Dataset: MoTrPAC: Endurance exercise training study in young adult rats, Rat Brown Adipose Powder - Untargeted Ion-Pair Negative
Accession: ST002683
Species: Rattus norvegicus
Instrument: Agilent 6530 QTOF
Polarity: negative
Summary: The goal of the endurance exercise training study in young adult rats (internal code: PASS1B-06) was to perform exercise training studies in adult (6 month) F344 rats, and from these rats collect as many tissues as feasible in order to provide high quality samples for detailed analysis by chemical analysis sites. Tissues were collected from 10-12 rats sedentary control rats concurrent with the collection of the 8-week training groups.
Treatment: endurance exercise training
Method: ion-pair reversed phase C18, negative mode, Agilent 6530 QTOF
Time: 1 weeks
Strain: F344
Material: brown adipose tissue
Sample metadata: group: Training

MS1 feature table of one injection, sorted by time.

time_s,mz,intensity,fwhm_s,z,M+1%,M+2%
474,302.004,3.6e3,8,-,-,-
474,481.017,3.6e3,6,-,-,-
474,861.025,3.3e3,6,-,-,-
474,280.024,3.2e3,5,-,-,-
474,509.016,3.2e3,8,1,27,-
474,1163.079,3.2e3,4,1,29,-
474,441.947,3.0e3,7,-,-,-
474,767.023,2.8e3,6,-,-,-
474,685.015,2.7e3,5,-,-,-
474,508.951,2.6e3,6,-,-,-
474,483.991,2.6e3,8,-,-,-
474,1185.052,2.6e3,5,-,-,-
474,511.992,2.5e3,7,-,-,-
474,1031.027,2.4e3,5,-,-,-
474,211.002,2.3e3,8,-,-,-
474,706.993,2.0e3,6,-,-,-
475,492.984,8.7e3,8,-,-,-
475,386.025,5.9e3,8,-,-,-
475,748.008,5.2e3,6,-,-,-
475,442.986,3.0e3,7,-,-,-
475,769.990,2.8e3,6,1,37,-
475,1094.025,2.7e3,5,1,34,-
475,526.923,2.7e3,7,-,-,-
475,523.948,2.3e3,6,-,-,-
476,577.962,3.2e3,8,-,-,-
476,832.987,2.4e3,6,-,-,-
476,124.985,2.4e3,13,-,-,-
476,527.961,2.2e3,8,-,-,-
478,161.914,3.2e3,13,-,-,-
481,983.926,3.0e3,6,-,-,-
482,696.082,5.9e3,5,-,-,-
482,733.034,4.4e3,4,-,-,-
482,833.003,2.7e3,3,-,-,-
483,525.951,3.4e3,5,-,-,-
484,712.104,3.9e3,7,-,-,-
484,532.007,3.9e3,10,1,23,-
485,461.976,6.2e3,3,-,-,-
485,214.182,5.2e3,26,1,18,-
486,408.007,3.4e3,5,-,-,-
487,234.976,3.6e3,26,-,-,-
487,525.990,3.4e3,6,-,-,-
491,381.009,4.0e3,26,-,-,-
494,306.051,2.3e3,6,-,-,-
495,301.981,2.8e3,26,-,-,-
496,161.914,4.7e3,17,-,-,-
496,59.015,3.9e3,20,-,-,-
496,243.900,2.5e3,24,-,-,-
498,141.017,4.1e3,27,-,-,-
498,383.984,3.3e3,25,-,-,-
500,219.978,6.3e3,27,-,-,-
500,299.006,5.5e3,26,-,-,-
500,222.952,5.2e3,26,-,-,-
500,134.047,2.5e3,5,-,-,-
500,296.083,2.0e3,5,-,-,-
501,434.072,3.0e3,6,-,-,-
501,237.951,2.2e3,25,-,-,-
502,116.929,3.4e3,17,-,-,-
503,354.134,2.9e3,5,-,-,-
503,486.876,2.0e3,16,-,-,-
504,225.927,6.1e3,23,-,-,-
504,422.999,2.3e3,30,-,-,-
506,358.199,2.9e3,12,-,-,-
506,401.899,2.5e3,15,-,-,-
506,231.943,2.3e3,17,-,-,-
507,335.066,7.3e3,6,1,12,-
507,420.043,2.1e3,4,-,-,-
507,425.972,2.0e3,25,-,-,-
508,143.992,4.5e3,26,-,-,-
510,516.012,9.8e3,17,-,-,-
510,879.039,4.3e3,14,-,-,-
510,682.127,3.1e3,5,-,-,-
510,680.113,2.8e3,5,-,-,-
511,368.038,7.8e3,9,1,17,-
511,513.037,6.0e3,11,1,30,-
511,450.041,5.6e3,10,-,-,-
511,1169.122,4.7e3,10,-,-,-
511,507.020,4.6e3,10,1,24,-
511,360.073,3.6e3,9,-,-,-
511,1100.116,3.2e3,8,-,-,-
511,529.003,2.7e3,12,-,-,-
511,670.093,2.7e3,12,1,35,-
511,812.036,2.6e3,9,-,-,-
511,535.019,2.6e3,13,-,-,-
511,778.095,2.2e3,9,1,38,-
511,453.016,2.1e3,12,-,-,-
511,1118.084,2.1e3,8,-,-,-
512,504.045,8.9e3,8,1,20,-
512,510.062,6.3e3,10,1,41,-
512,461.997,6.0e3,8,-,-,-
512,78.960,5.9e3,8,-,-,-
512,1056.190,5.5e3,7,1,42,-
512,707.136,5.0e3,7,-,-,-
512,1096.102,4.7e3,8,1,46,60
512,1073.157,4.5e3,6,2,94,-
512,813.073,4.5e3,9,1,40,-
512,96.970,4.0e3,7,-,-,-
512,1070.151,3.7e3,7,2,83,-
512,211.001,3.5e3,10,-,-,-
512,1077.181,2.9e3,8,-,-,-
512,1162.089,2.8e3,8,-,-,-
